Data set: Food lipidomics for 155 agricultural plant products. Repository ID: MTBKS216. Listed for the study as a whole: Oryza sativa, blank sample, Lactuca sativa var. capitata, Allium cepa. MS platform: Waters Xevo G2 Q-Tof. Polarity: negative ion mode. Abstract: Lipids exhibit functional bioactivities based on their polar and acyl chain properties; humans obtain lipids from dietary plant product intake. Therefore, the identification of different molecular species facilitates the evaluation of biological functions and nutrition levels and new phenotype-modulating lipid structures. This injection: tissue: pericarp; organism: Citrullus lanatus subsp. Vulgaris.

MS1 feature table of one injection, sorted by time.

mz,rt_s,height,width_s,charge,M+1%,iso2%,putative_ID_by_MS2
607.422,194,4.6e3,3,1,44,-,
853.489,194,2.4e3,4,1,49,-,
597.398,194,1.3e3,3,-,-,-,
834.550,195,6.5e3,4,1,56,12,
158.976,195,8.2e2,6,-,-,-,
619.420,196,1.8e4,4,1,41,-,
609.392,197,3.7e3,4,-,-,-,
611.391,197,1.9e3,3,-,-,-,
636.409,197,9.7e2,4,-,-,-,
219.846,199,7.7e2,4,-,-,-,
633.434,200,1.0e3,2,1,55,-,
283.264,201,4.1e3,4,-,-,-,
621.436,202,3.6e4,4,1,42,10,
611.407,202,9.4e3,5,1,39,37,
1143.619,202,1.5e3,4,1,48,-,
635.450,202,7.5e2,4,1,59,-,
638.430,203,1.3e3,5,1,50,-,
839.497,204,4.6e3,4,1,56,9,
817.487,204,1.3e3,3,-,-,-,
855.505,205,2.9e3,3,1,65,19,
197.809,206,9.9e2,4,-,-,-,
158.976,206,8.2e2,7,-,-,-,
100.934,207,1.2e3,19,-,-,-,
816.537,207,1.0e3,2,-,-,-,
195.811,207,1.1e3,6,-,-,-,
805.487,208,7.4e2,2,1,47,-,
219.846,208,8.0e2,2,-,-,-,
800.539,209,7.6e2,1,1,72,-,
705.449,211,5.2e3,6,1,45,9,
815.497,212,7.3e4,4,1,48,19,
981.576,212,4.8e4,5,1,59,18,
998.568,212,3.4e3,5,1,44,13,
935.572,212,3.1e3,5,-,-,-,
995.594,212,1.6e3,3,-,-,-,
972.559,212,1.0e3,6,-,-,-,
831.500,214,3.3e4,4,1,49,16,PI 34:3; C43H77O13P [M-H]-
841.511,215,3.1e3,5,-,-,-,
355.321,216,6.5e3,5,-,-,-,
857.517,216,1.8e3,7,-,-,-,
822.528,218,1.3e4,6,1,52,18,PC 36:6; C44H76NO8P [M+HCOO]-
807.502,218,1.6e3,7,-,-,-,
792.504,218,8.7e2,7,-,-,-,
958.586,218,6.9e2,4,-,-,-,
734.477,219,1.3e4,5,1,43,10,PE 36:6; C41H70NO8P [M-H]-
743.485,219,1.1e4,5,-,-,-,
707.464,221,8.9e3,6,1,39,11,C40H68O8P-
765.514,221,4.0e3,6,1,50,16,
756.481,221,1.6e3,8,-,-,-,
829.524,221,1.0e3,7,-,-,-,
845.525,221,1.0e3,5,-,-,-,
817.512,222,1.7e4,4,1,47,-,
798.529,222,9.2e2,5,-,-,-,
833.517,224,4.1e4,5,1,48,14,PI 34:2; C43H79O13P [M-H]-
983.591,224,4.2e3,4,1,69,-,
933.456,224,8.0e2,3,-,-,-,
775.529,226,9.9e3,5,1,44,-,
749.510,226,3.3e3,5,-,-,-,
819.524,228,1.6e5,7,1,54,16,
758.539,228,6.1e4,8,1,45,12,C41H76NO11-
712.534,228,2.1e4,5,1,41,11,
836.519,228,1.0e4,7,-,-,-,
809.494,228,3.9e3,7,-,-,-,
811.500,228,1.6e3,5,1,34,-,
934.504,228,1.2e3,6,-,-,-,
774.523,228,8.3e2,12,-,-,-,
370.342,228,7.8e2,8,-,-,-,
736.490,230,1.3e4,7,1,42,-,
843.528,230,1.0e4,7,-,-,-,
824.543,230,9.9e3,8,1,51,-,PC 36:5; C44H78NO8P [M+HCOO]-
793.514,230,4.5e3,9,-,-,-,
745.501,230,3.6e3,6,1,20,-,
787.529,230,6.6e2,10,-,-,-,
683.465,232,1.8e4,7,1,36,8,*OCC(COP(=O)(O)OC)O* with * = 2 chains; 34:3 in total; C38H69O8P [M-H]-
859.533,232,5.5e3,7,1,56,-,
767.531,232,1.7e3,12,-,-,-,
959.592,233,4.9e4,6,1,56,17,
709.480,233,4.8e3,7,1,37,-,
913.589,233,3.2e3,6,-,-,-,
949.563,233,2.4e3,8,-,-,-,
951.563,233,1.4e3,7,-,-,-,
719.486,233,1.2e3,10,-,-,-,
671.462,233,7.6e2,9,-,-,-,
742.547,234,3.5e3,4,1,65,-,
795.526,234,3.1e3,4,-,-,-,
760.555,235,8.9e3,5,1,43,-,
985.610,235,6.3e3,4,1,55,-,
777.545,235,3.6e3,5,-,-,-,
750.531,235,3.4e3,4,1,45,27,
714.552,235,2.6e3,4,1,37,-,
745.508,235,1.6e3,5,-,-,-,
768.532,235,6.7e2,7,-,-,-,
1437.060,237,1.0e3,5,-,-,-,
721.501,237,2.8e4,7,1,45,11,PG 32:0; C38H75O10P [M-H]-
800.543,238,3.6e4,6,1,48,-,PC 34:3; C42H78NO8P [M+HCOO]-
383.353,238,3.6e4,6,1,31,4,C24H47O3-
712.491,240,3.7e4,7,1,44,11,PE 34:3; C39H72NO8P [M-H]-
821.539,240,1.7e4,5,1,55,12,
838.526,240,1.5e3,8,1,72,-,
1469.030,240,1.1e3,5,1,54,-,
845.544,240,1.1e3,11,-,-,-,
811.509,240,1.0e3,6,-,-,-,
1462.023,240,7.2e2,6,-,-,-,
1434.994,240,6.8e2,9,-,-,-,
685.481,242,1.6e4,9,1,44,12,*OCC(COP(=O)(O)OC)O* with * = 2 chains; 34:2 in total; C38H71O8P [M-H]-
747.517,242,1.3e4,8,1,48,-,PG 34:1; C40H77O10P [M-H]-
738.506,242,1.1e4,6,1,54,15,PE 36:4; C41H74NO8P [M-H]-
826.559,242,9.6e3,9,1,47,15,
861.550,242,5.4e3,6,1,45,16,
700.490,242,1.6e3,6,-,-,-,
788.541,242,1.2e3,10,1,56,-,
961.611,244,1.2e4,5,1,64,-,
951.582,246,1.0e3,4,-,-,-,
953.586,246,8.6e2,3,-,-,-,
979.595,247,7.0e2,2,-,-,-,
776.544,247,2.7e3,7,1,40,19,
543.440,247,9.9e2,4,-,-,-,
109.042,247,7.4e2,18,-,-,-,
688.491,248,2.4e3,6,1,47,6,
847.557,248,1.3e3,6,-,-,-,
821.550,248,9.1e2,5,-,-,-,
824.536,248,8.9e2,7,-,-,-,
871.567,248,8.4e2,2,1,61,-,
814.533,249,7.1e3,5,-,-,-,
787.512,249,5.0e3,5,-,-,-,
711.495,249,2.5e3,6,-,-,-,
789.520,249,2.0e3,4,1,41,-,
816.538,249,1.1e3,9,1,52,-,
836.551,249,9.1e2,4,-,-,-,
797.542,250,2.5e4,5,1,45,13,
802.560,252,2.7e4,9,1,47,14,
397.368,252,3.1e3,7,1,32,-,
661.478,252,1.4e3,8,1,44,-,
1469.057,252,1.2e3,7,-,-,-,
743.545,252,7.8e2,9,-,-,-,
714.508,253,3.7e4,6,1,45,13,PE 34:2; C39H74NO8P [M-H]-
1430.016,253,1.2e3,6,-,-,-,
941.608,253,1.1e3,8,-,-,-,
987.624,255,2.0e4,8,1,56,-,
823.557,255,9.0e3,5,1,48,-,
840.551,255,3.0e3,6,-,-,-,
1004.619,255,1.5e3,10,-,-,-,
1472.060,255,1.1e3,9,1,83,36,
990.626,255,9.5e2,5,-,-,-,
813.527,256,1.6e3,6,-,-,-,
687.497,257,2.8e3,8,-,-,-,
749.536,259,9.3e3,8,1,42,12,PG 34:0; C40H79O10P [M-H]-
178.843,259,2.1e3,16,-,-,-,
180.840,259,9.6e2,10,-,-,-,
963.625,260,1.9e3,6,-,-,-,
746.574,260,1.8e3,5,-,-,-,
792.525,260,1.4e3,9,1,43,38,
176.844,261,1.5e3,8,-,-,-,
845.569,261,8.6e2,6,-,-,-,
811.557,262,1.1e3,5,-,-,-,
819.552,262,1.1e3,9,-,-,-,
740.525,262,5.7e3,5,1,54,17,
158.973,262,7.0e2,8,-,-,-,
792.534,263,9.6e2,11,-,-,-,
828.576,263,9.3e3,8,1,49,18,
812.548,263,1.2e3,8,-,-,-,
799.556,264,9.2e3,4,1,57,18,
816.555,264,3.2e3,5,1,37,40,
789.529,264,2.2e3,4,1,55,45,
817.553,264,1.8e3,5,1,73,-,
728.525,264,1.2e3,6,1,26,-,
713.512,265,3.0e3,6,-,-,-,
778.567,265,1.1e3,8,-,-,-,
411.384,267,4.9e3,5,1,38,-,
990.649,267,1.8e3,5,1,53,-,
979.614,267,7.2e2,2,-,-,-,
748.585,268,9.0e2,5,1,44,-,
716.522,269,6.0e3,5,1,41,13,
989.540,269,1.4e3,6,-,-,-,
1017.536,269,6.6e2,4,1,75,-,
951.511,270,1.0e5,6,1,73,41,
968.502,270,6.0e3,6,1,72,39,
1065.492,270,3.4e3,6,1,87,55,
965.526,270,2.6e3,6,-,-,-,
967.536,270,1.3e3,5,-,-,-,
1013.531,270,1.3e3,6,1,62,40,
993.522,270,1.0e3,6,-,-,-,
1002.537,270,1.0e3,6,-,-,-,
1004.518,270,7.0e2,8,-,-,-,
990.527,271,3.2e3,6,1,83,38,
941.485,271,1.5e3,6,1,95,88,
1001.537,271,7.9e2,6,-,-,-,
804.576,272,6.3e3,11,1,36,11,
197.808,272,1.3e3,6,-,-,-,
195.813,272,8.2e2,7,-,-,-,
760.590,273,1.3e3,6,-,-,-,
939.554,274,9.7e2,5,1,69,-,
825.575,275,2.7e4,5,1,51,18,
815.546,275,6.0e3,5,1,51,44,
843.568,275,2.9e3,6,1,34,-,
779.569,275,6.8e2,6,-,-,-,
842.563,275,5.3e3,7,1,46,19,
839.590,275,8.3e2,6,-,-,-,
742.540,277,6.1e3,5,1,42,-,
1015.659,278,1.0e3,5,1,57,-,
584.528,278,7.8e2,6,-,-,-,
